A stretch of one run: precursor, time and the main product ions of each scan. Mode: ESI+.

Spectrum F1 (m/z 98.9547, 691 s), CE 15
<pre>
75.1319[100%]
95.9721[64%]
</pre>

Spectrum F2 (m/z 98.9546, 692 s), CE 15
<pre>
64.7995[100%]
77.3149[64%]
93.6954[41%]
</pre>

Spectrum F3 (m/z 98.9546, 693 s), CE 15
<pre>
53.6758[100%]
64.3999[89%]
</pre>

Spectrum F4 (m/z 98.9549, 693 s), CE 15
<pre>
66.4157[100%]
66.7264[53%]
51.7586[31%]
</pre>

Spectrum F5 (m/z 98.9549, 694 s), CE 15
<pre>
76.3044[100%]
55.5850[96%]
</pre>

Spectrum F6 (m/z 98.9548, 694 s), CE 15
<pre>
91.0653[100%]
71.0125[68%]
77.0135[49%]
78.9907[49%]
55.0753[33%]
</pre>

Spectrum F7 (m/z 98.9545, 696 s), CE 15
<pre>
59.9993[100%]
78.9918[51%]
84.8654[45%]
87.9959[44%]
87.0246[35%]
79.0000[33%]
80.0837[23%]
75.0306[15%]
</pre>

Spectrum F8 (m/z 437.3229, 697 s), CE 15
<pre>
437.3261[100%]
419.1144[62%]
375.2881[60%]
394.7655[49%]
397.2435[46%]
323.2210[32%]
124.9665[32%]
173.0073[31%]
198.0944[26%]
59.0423[26%]
169.1649[25%]
296.0996[23%]
359.1568[23%]
406.0038[21%]
209.0807[20%]
241.1281[19%]
360.8863[19%]
109.9715[18%]
</pre>

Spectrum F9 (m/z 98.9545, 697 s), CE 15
<pre>
77.7777[100%]
</pre>

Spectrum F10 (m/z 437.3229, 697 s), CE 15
<pre>
437.3219[100%]
397.1256[49%]
399.1586[46%]
317.7128[45%]
130.9745[41%]
263.8395[31%]
111.1067[29%]
178.8563[24%]
131.0797[22%]
175.0030[20%]
134.0543[19%]
315.1571[19%]
193.0791[17%]
333.1355[17%]
185.0066[15%]
391.1419[15%]
375.0190[14%]
412.1797[12%]
</pre>

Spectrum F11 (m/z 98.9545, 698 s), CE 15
<pre>
87.9992[100%]
79.9903[97%]
51.9162[71%]
66.9429[55%]
66.8804[52%]
71.0769[50%]
55.0033[47%]
81.0057[43%]
52.9671[42%]
95.9924[34%]
85.0069[29%]
50.9029[28%]
53.9326[28%]
66.9121[28%]
</pre>

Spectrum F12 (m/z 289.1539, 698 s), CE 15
<pre>
175.0686[100%]
270.9109[96%]
195.9243[86%]
145.0933[80%]
189.0841[69%]
151.1077[62%]
239.0860[58%]
273.1239[53%]
165.0658[49%]
179.0793[48%]
67.0472[47%]
231.1767[47%]
121.9760[31%]
113.8632[28%]
117.0617[28%]
132.0279[27%]
137.0992[27%]
172.8521[27%]
</pre>

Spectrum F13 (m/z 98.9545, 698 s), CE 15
<pre>
63.3734[100%]
</pre>

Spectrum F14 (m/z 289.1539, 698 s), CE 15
<pre>
249.0460[100%]
154.0858[72%]
129.0616[57%]
193.7887[48%]
91.0475[44%]
173.0907[43%]
151.1176[42%]
221.1498[37%]
133.0413[34%]
174.9162[32%]
206.8494[32%]
112.0790[25%]
214.0792[23%]
261.0026[22%]
251.0447[21%]
114.8714[20%]
137.0520[19%]
115.0471[18%]
</pre>

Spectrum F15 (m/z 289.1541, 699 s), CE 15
<pre>
224.7566[100%]
195.2477[80%]
103.0481[77%]
170.8920[76%]
154.8718[69%]
260.1509[68%]
83.0266[67%]
228.8467[64%]
216.1853[63%]
55.9746[59%]
217.1195[57%]
150.9543[51%]
78.8698[50%]
245.7676[46%]
245.9160[46%]
119.1334[43%]
145.0957[43%]
171.8840[42%]
</pre>

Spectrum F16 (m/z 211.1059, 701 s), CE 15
<pre>
184.0303[100%]
132.0524[76%]
131.0446[60%]
197.0670[46%]
196.0646[43%]
155.0570[34%]
178.0750[34%]
128.0570[28%]
134.0901[28%]
157.0711[28%]
128.9519[27%]
142.0877[25%]
145.0964[21%]
113.9347[18%]
113.0506[17%]
172.0908[17%]
80.9232[16%]
108.9421[16%]
</pre>

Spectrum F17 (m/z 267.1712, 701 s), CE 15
<pre>
98.9775[100%]
241.0654[89%]
213.0374[52%]
243.0679[34%]
80.9675[33%]
181.0969[33%]
181.0819[24%]
184.0274[24%]
212.0300[24%]
185.0311[23%]
225.0323[22%]
250.1191[21%]
178.9966[18%]
155.8518[18%]
178.0659[17%]
197.0365[17%]
139.0499[15%]
152.0523[14%]
</pre>

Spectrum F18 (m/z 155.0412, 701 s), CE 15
<pre>
141.0638[100%]
115.0040[63%]
152.0550[56%]
91.0454[42%]
</pre>

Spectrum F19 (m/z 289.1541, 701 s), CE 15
<pre>
164.1135[100%]
137.1298[98%]
215.1774[85%]
247.1104[83%]
147.0010[74%]
171.0737[66%]
219.8672[60%]
184.0838[58%]
177.0984[54%]
203.1692[45%]
105.0273[42%]
198.8201[40%]
161.0523[37%]
208.0114[37%]
151.1179[31%]
196.0239[30%]
148.0470[30%]
88.0553[29%]
</pre>

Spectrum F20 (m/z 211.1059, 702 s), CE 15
<pre>
142.0741[100%]
91.0479[68%]
185.0952[61%]
129.0605[55%]
168.0587[52%]
102.9481[51%]
169.0227[48%]
128.0519[43%]
166.1170[41%]
124.9861[37%]
127.9510[37%]
154.0939[35%]
195.0611[35%]
184.0307[31%]
169.0086[27%]
195.0276[27%]
85.9378[24%]
96.9304[22%]
</pre>

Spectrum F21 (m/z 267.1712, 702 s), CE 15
<pre>
241.0679[100%]
225.0355[74%]
213.0337[72%]
241.0622[65%]
240.0494[64%]
212.0259[59%]
184.0305[58%]
123.1094[48%]
213.1991[32%]
197.0394[31%]
94.0568[30%]
240.0585[30%]
185.0341[30%]
198.9689[29%]
206.1009[28%]
131.0796[26%]
156.8848[26%]
261.8784[23%]
</pre>

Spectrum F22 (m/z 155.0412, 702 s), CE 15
<pre>
106.0443[100%]
115.0462[78%]
153.0633[41%]
144.0898[25%]
</pre>

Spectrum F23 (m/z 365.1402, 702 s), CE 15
<pre>
365.1405[100%]
359.2039[22%]
348.1511[19%]
214.0699[18%]
252.9274[16%]
69.0772[15%]
243.7835[15%]
133.8266[14%]
143.8399[14%]
282.9158[14%]
323.2274[14%]
327.3395[14%]
362.3670[13%]
259.3097[13%]
176.1030[13%]
270.9309[12%]
277.2921[12%]
294.1541[12%]
</pre>

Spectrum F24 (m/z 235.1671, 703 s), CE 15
<pre>
235.1683[100%]
179.1010[72%]
179.1061[41%]
195.0248[27%]
79.0466[24%]
95.0406[17%]
180.1028[16%]
137.1238[14%]
112.0675[14%]
93.0072[13%]
193.1325[12%]
163.0690[11%]
213.0409[11%]
128.0444[11%]
163.1063[11%]
148.0789[10%]
209.0970[10%]
193.1002[9%]
</pre>

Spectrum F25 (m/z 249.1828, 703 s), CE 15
<pre>
161.0903[100%]
133.0593[85%]
118.0718[27%]
117.0630[25%]
134.0623[21%]
162.0967[20%]
106.0689[17%]
105.0644[14%]
144.0923[13%]
91.0446[11%]
190.0681[11%]
165.0661[9%]
183.0208[7%]
247.0465[7%]
167.1022[6%]
110.9684[6%]
129.0629[5%]
193.1138[4%]
</pre>

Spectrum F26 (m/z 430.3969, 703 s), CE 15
<pre>
311.2959[100%]
312.2988[14%]
430.3962[12%]
95.0777[2%]
117.0641[1%]
343.9584[1%]
98.9762[1%]
313.3051[1%]
297.9540[1%]
349.1982[1%]
334.0977[1%]
351.9444[1%]
199.1301[1%]
314.0098[1%]
</pre>

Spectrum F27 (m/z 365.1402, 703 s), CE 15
<pre>
365.1413[100%]
323.0213[12%]
165.0701[12%]
79.0479[10%]
324.3304[10%]
133.0983[9%]
250.0638[9%]
156.0742[9%]
151.9716[8%]
81.0628[8%]
108.9898[8%]
253.1102[8%]
253.0998[7%]
355.9971[7%]
309.1350[7%]
297.0520[6%]
190.0765[6%]
243.2149[6%]
</pre>

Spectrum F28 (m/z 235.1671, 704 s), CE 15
<pre>
235.1674[100%]
179.1019[40%]
165.0643[28%]
210.0595[26%]
205.1022[25%]
146.0893[22%]
121.0964[18%]
149.0913[18%]
165.0601[16%]
72.9298[16%]
221.0425[15%]
133.0943[14%]
178.0722[13%]
94.9310[12%]
192.1416[12%]
131.9697[11%]
166.0665[11%]
204.2629[11%]
</pre>

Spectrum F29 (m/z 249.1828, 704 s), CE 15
<pre>
161.0906[100%]
133.0593[56%]
117.0624[32%]
77.0321[14%]
162.0949[13%]
161.1210[11%]
233.2164[11%]
145.0946[10%]
140.0647[10%]
179.0289[9%]
123.1092[9%]
203.0825[9%]
103.0473[8%]
118.0703[8%]
249.1831[7%]
119.0758[6%]
134.0635[6%]
123.0717[6%]
</pre>

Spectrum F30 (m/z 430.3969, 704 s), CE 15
<pre>
311.2961[100%]
312.3000[23%]
430.3953[16%]
430.4033[9%]
313.3014[3%]
371.3377[2%]
107.0794[2%]
350.3440[2%]
55.0479[2%]
388.0529[2%]
83.0798[2%]
268.7560[1%]
</pre>

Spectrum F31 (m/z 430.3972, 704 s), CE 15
<pre>
311.2954[100%]
312.2977[13%]
430.3934[11%]
430.4015[10%]
113.1126[3%]
394.6664[3%]
125.8796[3%]
254.9199[2%]
243.0145[2%]
235.8339[2%]
237.7722[2%]
417.4906[2%]
315.7710[2%]
310.3140[2%]
81.0118[2%]
227.0379[2%]
301.7883[2%]
308.1707[2%]
</pre>

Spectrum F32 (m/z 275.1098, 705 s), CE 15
<pre>
105.0644[100%]
201.0425[97%]
103.0473[36%]
77.0312[31%]
115.0533[17%]
137.1288[17%]
275.1091[15%]
173.0501[13%]
151.0172[12%]
91.0487[12%]
106.0649[11%]
201.1029[11%]
265.2387[11%]
114.0975[11%]
200.1057[11%]
241.1941[11%]
108.9786[10%]
252.2587[10%]
</pre>

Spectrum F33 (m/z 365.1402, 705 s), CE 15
<pre>
365.1362[100%]
328.0416[68%]
265.1462[64%]
312.7252[54%]
149.0183[50%]
138.0973[47%]
343.2496[47%]
305.1482[44%]
323.1163[42%]
209.1255[41%]
348.1717[40%]
327.0717[38%]
95.0790[37%]
324.9838[37%]
128.9562[36%]
197.1272[32%]
120.9651[31%]
227.0309[30%]
</pre>

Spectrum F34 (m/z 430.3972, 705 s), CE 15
<pre>
311.2977[100%]
430.3966[26%]
312.2989[12%]
105.0670[4%]
163.1067[3%]
314.3506[3%]
313.0112[2%]
114.9455[2%]
245.0324[2%]
97.0604[2%]
341.8204[2%]
189.1247[2%]
314.3014[1%]
320.1005[1%]
318.9557[1%]
172.8512[1%]
241.8771[1%]
311.9330[1%]
</pre>

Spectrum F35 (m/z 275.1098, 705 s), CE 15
<pre>
201.0420[100%]
105.0651[35%]
141.0945[23%]
179.1031[21%]
79.0477[18%]
147.1097[18%]
107.0435[14%]
235.1698[13%]
120.0437[10%]
234.0441[10%]
130.0407[9%]
134.9659[9%]
257.1566[9%]
237.0124[8%]
173.0461[8%]
154.0736[8%]
105.0585[7%]
119.0770[7%]
</pre>

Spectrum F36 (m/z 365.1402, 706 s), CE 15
<pre>
365.1415[100%]
365.1353[73%]
261.1701[53%]
182.0934[34%]
348.0368[28%]
162.9791[27%]
122.9686[23%]
152.9942[21%]
117.0633[19%]
130.0412[19%]
323.1108[19%]
70.0591[19%]
205.1053[19%]
259.1472[19%]
267.0872[18%]
239.1687[17%]
297.2579[17%]
301.7901[17%]
</pre>

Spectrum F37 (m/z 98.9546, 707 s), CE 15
<pre>
54.1846[100%]
94.9113[72%]
</pre>

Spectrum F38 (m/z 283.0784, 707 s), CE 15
<pre>
241.0678[100%]
213.0346[52%]
241.0626[32%]
283.0776[27%]
184.0313[23%]
170.0911[22%]
184.1035[20%]
266.3011[18%]
141.0655[17%]
257.0627[16%]
212.0288[15%]
165.0680[13%]
193.0607[10%]
241.0311[8%]
225.0307[8%]
76.9254[8%]
226.0388[7%]
200.0281[7%]
</pre>

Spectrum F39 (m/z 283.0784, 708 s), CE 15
<pre>
213.0328[100%]
241.0665[64%]
170.0939[29%]
283.0766[24%]
172.8548[23%]
257.0673[22%]
242.0725[16%]
200.0248[16%]
159.0731[16%]
130.0681[15%]
126.9806[15%]
268.0564[15%]
197.8889[14%]
157.0825[13%]
197.1333[11%]
199.0440[11%]
197.0392[10%]
250.9474[10%]
</pre>

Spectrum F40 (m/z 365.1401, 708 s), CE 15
<pre>
365.1410[100%]
295.2032[19%]
145.0695[15%]
161.1293[14%]
180.8628[14%]
325.2753[12%]
326.2896[12%]
339.3395[10%]
327.0854[9%]
98.9486[9%]
144.8621[8%]
177.1632[8%]
327.0726[8%]
105.0641[8%]
109.9738[7%]
250.1285[7%]
320.0503[7%]
341.8779[7%]
</pre>

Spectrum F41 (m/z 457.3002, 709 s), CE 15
<pre>
425.2758[100%]
457.3031[38%]
115.0673[28%]
426.2775[25%]
304.7960[24%]
239.1381[19%]
311.2924[18%]
427.2845[18%]
255.1656[16%]
434.7071[16%]
211.1400[13%]
182.0664[13%]
242.1358[13%]
179.0494[12%]
345.3208[12%]
271.1661[12%]
144.0977[11%]
89.0513[10%]
</pre>

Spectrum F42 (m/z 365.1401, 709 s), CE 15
<pre>
365.1391[100%]
121.0952[10%]
327.0749[9%]
333.0134[9%]
253.1254[6%]
247.0741[5%]
254.1121[5%]
145.0175[4%]
281.1048[4%]
144.9872[3%]
248.1964[3%]
294.1385[3%]
307.0766[3%]
268.8963[3%]
96.0720[3%]
100.9633[3%]
324.3260[2%]
172.0857[2%]
</pre>

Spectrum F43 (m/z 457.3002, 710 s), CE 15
<pre>
425.2752[100%]
426.2764[46%]
115.0684[41%]
255.1730[27%]
413.3256[23%]
239.1316[22%]
155.0639[18%]
355.2228[18%]
457.2957[17%]
185.1271[17%]
427.2743[17%]
183.1179[14%]
142.0819[12%]
137.0878[11%]
202.1736[11%]
239.1409[11%]
141.0962[11%]
430.1111[11%]
</pre>

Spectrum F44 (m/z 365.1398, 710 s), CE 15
<pre>
365.1395[100%]
355.2804[9%]
341.0081[7%]
284.0940[6%]
79.9551[6%]
334.8850[6%]
272.0558[5%]
317.8854[5%]
118.0242[4%]
344.9974[4%]
115.0091[4%]
176.8162[4%]
98.9636[4%]
335.8368[4%]
125.8588[4%]
272.8983[4%]
239.0468[4%]
227.1052[4%]
</pre>

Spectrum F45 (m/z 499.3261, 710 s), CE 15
<pre>
105.0625[100%]
147.0747[64%]
424.8200[40%]
265.0190[35%]
393.0006[34%]
115.0708[32%]
224.0468[29%]
87.0389[28%]
136.0916[27%]
281.1760[25%]
429.4174[24%]
234.7912[22%]
236.9207[21%]
299.0228[21%]
397.0395[21%]
264.7193[21%]
479.8962[20%]
119.0782[19%]
</pre>

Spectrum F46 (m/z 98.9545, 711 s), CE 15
<pre>
78.7427[100%]
</pre>

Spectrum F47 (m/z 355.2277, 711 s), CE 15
<pre>
98.9777[100%]
93.0627[83%]
255.1687[57%]
255.8683[55%]
240.2245[44%]
199.0743[43%]
210.8747[42%]
101.0876[40%]
83.0793[38%]
143.0031[37%]
284.2047[33%]
259.2885[32%]
195.0263[32%]
325.2094[31%]
95.0779[30%]
236.0574[29%]
124.9911[28%]
314.1452[28%]
</pre>

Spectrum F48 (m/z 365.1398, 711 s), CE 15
<pre>
365.1401[100%]
238.0107[3%]
191.0517[3%]
254.1061[3%]
297.1670[2%]
233.0323[2%]
182.1034[2%]
355.1990[2%]
157.9832[2%]
215.0206[2%]
311.2772[2%]
277.1377[1%]
321.1608[1%]
274.2289[1%]
309.0024[1%]
120.8809[1%]
235.1303[1%]
279.9963[1%]
</pre>

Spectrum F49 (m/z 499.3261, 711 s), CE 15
<pre>
105.0626[100%]
227.8270[52%]
158.8871[47%]
336.0796[41%]
243.1693[40%]
181.0456[39%]
132.0499[39%]
312.2035[38%]
390.2956[38%]
412.1443[37%]
468.3900[34%]
91.0466[33%]
459.1027[31%]
188.0612[29%]
119.0773[28%]
123.0777[28%]
125.0411[28%]
411.2039[28%]
</pre>

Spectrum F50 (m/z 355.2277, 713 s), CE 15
<pre>
254.8636[100%]
98.9784[66%]
181.0125[59%]
150.0843[58%]
311.1508[55%]
282.1127[54%]
161.0709[47%]
97.0392[44%]
171.0892[44%]
127.0484[38%]
196.8817[36%]
135.0531[35%]
164.1060[34%]
111.0734[32%]
98.9748[32%]
155.8407[31%]
105.0637[30%]
199.0709[30%]
</pre>

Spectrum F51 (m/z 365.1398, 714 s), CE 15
<pre>
365.1410[100%]
157.0307[9%]
56.9655[6%]
282.6995[6%]
328.6996[6%]
269.9788[5%]
207.1199[4%]
103.0406[4%]
163.1406[4%]
127.1701[4%]
285.3260[4%]
277.9553[4%]
97.8590[3%]
241.1986[3%]
106.9463[3%]
167.0284[3%]
327.1992[3%]
191.1407[3%]
</pre>

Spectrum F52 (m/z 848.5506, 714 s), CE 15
<pre>
848.5504[100%]
225.1246[12%]
105.0631[11%]
831.5302[10%]
832.5325[9%]
147.0754[9%]
133.0790[9%]
89.0548[6%]
831.5123[4%]
832.5173[4%]
373.2234[4%]
251.1435[4%]
121.0586[3%]
728.4513[3%]
833.5278[3%]
226.1280[3%]
87.0371[2%]
269.1512[2%]
</pre>

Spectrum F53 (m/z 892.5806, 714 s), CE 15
<pre>
892.5809[100%]
225.1252[21%]
875.5497[15%]
105.0620[7%]
147.0769[7%]
876.5461[6%]
133.0793[6%]
266.9241[5%]
373.2188[5%]
329.1889[4%]
89.0526[4%]
608.5099[4%]
269.1508[3%]
747.8991[3%]
249.1269[3%]
565.2803[3%]
528.0071[3%]
302.3545[2%]
</pre>

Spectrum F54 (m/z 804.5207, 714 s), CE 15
<pre>
804.5215[100%]
225.1230[14%]
133.0807[12%]
105.0625[11%]
787.5039[9%]
131.0794[9%]
788.4971[7%]
226.1276[7%]
524.4424[6%]
787.4800[6%]
209.1144[5%]
461.1191[5%]
484.5489[5%]
373.2189[4%]
789.4904[4%]
684.4212[4%]
716.3279[4%]
265.1626[4%]
</pre>

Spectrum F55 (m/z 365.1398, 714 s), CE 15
<pre>
365.1392[100%]
95.0792[6%]
123.1095[5%]
146.1042[5%]
212.0784[3%]
177.9000[3%]
243.0921[3%]
243.0991[3%]
259.1054[2%]
248.0724[2%]
309.0109[2%]
322.1486[2%]
105.0625[2%]
346.2187[2%]
124.9815[2%]
118.8682[2%]
285.1451[2%]
310.1367[2%]
</pre>

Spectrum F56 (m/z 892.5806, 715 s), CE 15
<pre>
892.5746[100%]
225.1203[13%]
875.5431[11%]
105.0632[10%]
89.0525[9%]
837.3027[8%]
485.3123[8%]
818.9629[8%]
119.0438[6%]
209.1265[6%]
225.1260[6%]
506.8737[5%]
371.1641[5%]
91.0495[5%]
133.0791[5%]
119.0761[4%]
373.2264[4%]
877.5649[4%]
</pre>

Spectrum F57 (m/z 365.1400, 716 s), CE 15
<pre>
365.1401[100%]
311.2025[6%]
144.1558[4%]
335.3370[4%]
215.8639[4%]
251.1361[3%]
269.8553[3%]
204.9259[3%]
324.0640[3%]
115.9559[3%]
241.9759[2%]
341.8664[2%]
222.1715[2%]
327.9607[2%]
284.1481[2%]
238.9348[2%]
160.9719[2%]
325.8928[2%]
</pre>

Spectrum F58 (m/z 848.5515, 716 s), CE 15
<pre>
848.5460[100%]
831.5238[16%]
225.1247[12%]
105.0626[11%]
373.2198[7%]
727.4504[6%]
832.5320[4%]
133.0791[3%]
165.0824[3%]
833.5208[3%]
602.7773[3%]
121.0565[3%]
223.1081[3%]
729.4572[3%]
119.0805[3%]
236.7909[2%]
773.2278[2%]
482.5791[2%]
</pre>

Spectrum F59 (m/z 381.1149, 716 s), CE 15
<pre>
181.0331[100%]
218.0515[63%]
193.0467[47%]
251.0452[47%]
172.9842[44%]
220.8345[44%]
209.1284[43%]
324.9912[36%]
269.1993[36%]
166.8813[35%]
260.1324[35%]
209.8352[30%]
381.1092[25%]
120.8784[24%]
272.2360[24%]
254.8370[23%]
341.1891[23%]
181.1556[22%]
</pre>

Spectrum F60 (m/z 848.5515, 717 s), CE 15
<pre>
848.5543[100%]
105.0644[14%]
463.2809[9%]
105.0607[8%]
846.6671[7%]
226.1291[7%]
177.1058[7%]
147.0761[7%]
417.2418[7%]
833.5156[6%]
372.9271[6%]
225.1231[6%]
503.9888[6%]
831.5384[5%]
249.1244[5%]
311.1667[4%]
145.0964[4%]
832.5281[4%]
</pre>

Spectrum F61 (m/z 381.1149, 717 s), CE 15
<pre>
91.0485[100%]
327.1978[89%]
282.8355[78%]
223.1631[74%]
189.8311[72%]
215.0810[69%]
137.9027[65%]
194.8537[57%]
276.7956[57%]
301.8811[54%]
179.0270[52%]
77.0324[51%]
203.1040[49%]
215.0234[48%]
322.1817[48%]
339.1462[48%]
354.2812[48%]
146.0907[45%]
</pre>

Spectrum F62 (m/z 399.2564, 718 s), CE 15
<pre>
199.0689[100%]
98.9770[57%]
299.1610[38%]
283.2620[28%]
284.2710[23%]
101.0902[20%]
312.3006[19%]
384.6885[17%]
300.1615[16%]
335.2674[15%]
115.9594[15%]
310.3419[15%]
397.2737[14%]
399.2599[13%]
390.0337[13%]
353.1885[12%]
283.2551[11%]
299.1545[10%]
</pre>

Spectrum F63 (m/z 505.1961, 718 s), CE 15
<pre>
505.1940[100%]
383.2409[25%]
346.0114[13%]
455.2610[10%]
387.3179[10%]
280.7215[8%]
430.3059[8%]
385.1159[8%]
286.9218[8%]
403.6627[7%]
503.4015[7%]
468.0568[7%]
383.1324[6%]
210.0109[6%]
329.8185[6%]
297.0556[6%]
347.6546[6%]
306.7817[5%]
</pre>

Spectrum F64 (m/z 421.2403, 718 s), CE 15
<pre>
421.2391[100%]
321.1445[26%]
146.9764[6%]
322.1493[4%]
203.0383[4%]
89.0539[2%]
221.0496[2%]
339.2030[1%]
221.0550[1%]
152.9787[1%]
377.2061[1%]
113.0610[1%]
154.0714[1%]
250.1750[1%]
342.1968[1%]
311.1692[1%]
281.1254[1%]
207.0650[1%]
</pre>

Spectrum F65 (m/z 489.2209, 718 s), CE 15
<pre>
489.2218[100%]
225.1091[3%]
93.0628[1%]
227.1173[1%]
460.8247[1%]
374.7233[1%]
397.6651[1%]
417.1870[1%]
197.0002[1%]
390.2214[1%]
431.9871[1%]
107.0399[1%]
408.1487[1%]
125.9790[1%]
132.9736[1%]
162.9824[1%]
195.1449[1%]
429.8585[1%]
</pre>

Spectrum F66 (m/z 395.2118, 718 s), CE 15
<pre>
199.0676[100%]
299.1617[85%]
98.9781[71%]
226.1136[40%]
225.1067[38%]
81.0632[32%]
71.0437[28%]
101.0911[27%]
83.0797[22%]
179.0324[21%]
299.1684[21%]
133.0929[19%]
241.0448[13%]
124.9934[13%]
243.0961[12%]
299.1391[12%]
243.1013[12%]
154.1164[12%]
</pre>

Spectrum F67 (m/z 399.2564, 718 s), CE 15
<pre>
199.0688[100%]
299.1612[56%]
98.9775[53%]
83.0786[27%]
311.2933[15%]
231.2095[12%]
101.0885[11%]
201.0715[10%]
353.9114[10%]
243.0998[10%]
57.0639[9%]
399.2541[9%]
124.9927[8%]
143.0086[8%]
197.0410[8%]
300.1639[7%]
83.0684[7%]
283.2621[7%]
</pre>

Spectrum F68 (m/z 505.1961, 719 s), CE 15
<pre>
505.1966[100%]
87.0358[6%]
456.3018[5%]
187.1017[4%]
301.1253[4%]
395.0464[3%]
433.3514[3%]
149.0900[3%]
468.0487[3%]
166.9886[2%]
315.0386[2%]
246.0943[2%]
177.0061[2%]
311.0226[2%]
133.0571[2%]
453.0956[2%]
269.1370[2%]
175.0007[2%]
</pre>

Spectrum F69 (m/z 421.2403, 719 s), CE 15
<pre>
421.2401[100%]
321.1460[30%]
146.9765[6%]
221.0500[4%]
322.1535[3%]
221.0574[3%]
203.0403[2%]
247.0688[2%]
203.0476[1%]
322.1450[1%]
241.1738[1%]
156.9756[1%]
323.1501[1%]
341.2006[1%]
394.1801[1%]
151.0352[1%]
201.0406[1%]
154.0722[1%]
</pre>

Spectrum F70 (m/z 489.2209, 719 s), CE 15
<pre>
489.2211[100%]
225.1107[4%]
234.1887[2%]
395.2156[2%]
121.0618[2%]
482.5821[2%]
359.2126[2%]
277.2157[1%]
233.1846[1%]
396.2135[1%]
334.7267[1%]
97.0595[1%]
189.0204[1%]
472.3162[1%]
240.1154[1%]
160.9861[1%]
99.0726[1%]
159.0094[1%]
</pre>

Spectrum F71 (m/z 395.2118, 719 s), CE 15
<pre>
299.1627[100%]
199.0690[80%]
98.9779[50%]
101.0887[28%]
225.1082[24%]
81.0619[18%]
124.9943[14%]
226.1157[14%]
253.0997[12%]
232.0261[11%]
179.0318[10%]
277.2139[10%]
143.0029[9%]
395.2135[8%]
83.0789[7%]
79.0485[7%]
171.1449[7%]
93.0626[7%]
</pre>

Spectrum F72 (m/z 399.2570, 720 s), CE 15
<pre>
199.0698[100%]
83.0799[31%]
299.1626[21%]
98.9773[20%]
399.2553[15%]
143.0053[13%]
160.0269[8%]
84.0840[8%]
101.0901[8%]
300.1680[8%]
135.8901[7%]
358.9122[6%]
124.9954[6%]
150.9884[6%]
151.0089[6%]
226.0842[5%]
296.2972[5%]
199.1453[5%]
</pre>

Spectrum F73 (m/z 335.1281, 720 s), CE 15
<pre>
335.1284[100%]
239.1234[8%]
196.1283[7%]
213.1865[5%]
143.9042[5%]
289.9672[4%]
317.6765[4%]
213.1203[3%]
219.1326[3%]
258.1072[3%]
265.1670[3%]
205.9311[3%]
91.0441[3%]
272.9904[3%]
274.7571[3%]
136.8620[3%]
242.8808[3%]
246.8744[2%]
</pre>

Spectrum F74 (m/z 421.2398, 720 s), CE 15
<pre>
421.2402[100%]
321.1470[28%]
221.0497[6%]
221.0545[5%]
322.1518[3%]
146.9792[2%]
203.0424[2%]
146.9749[2%]
247.0682[1%]
128.9762[1%]
397.1514[1%]
249.0869[1%]
243.7879[1%]
305.3032[1%]
341.1980[1%]
308.7678[1%]
121.0061[1%]
134.9873[1%]
</pre>

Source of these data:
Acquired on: Waters SYNAPT G2-S
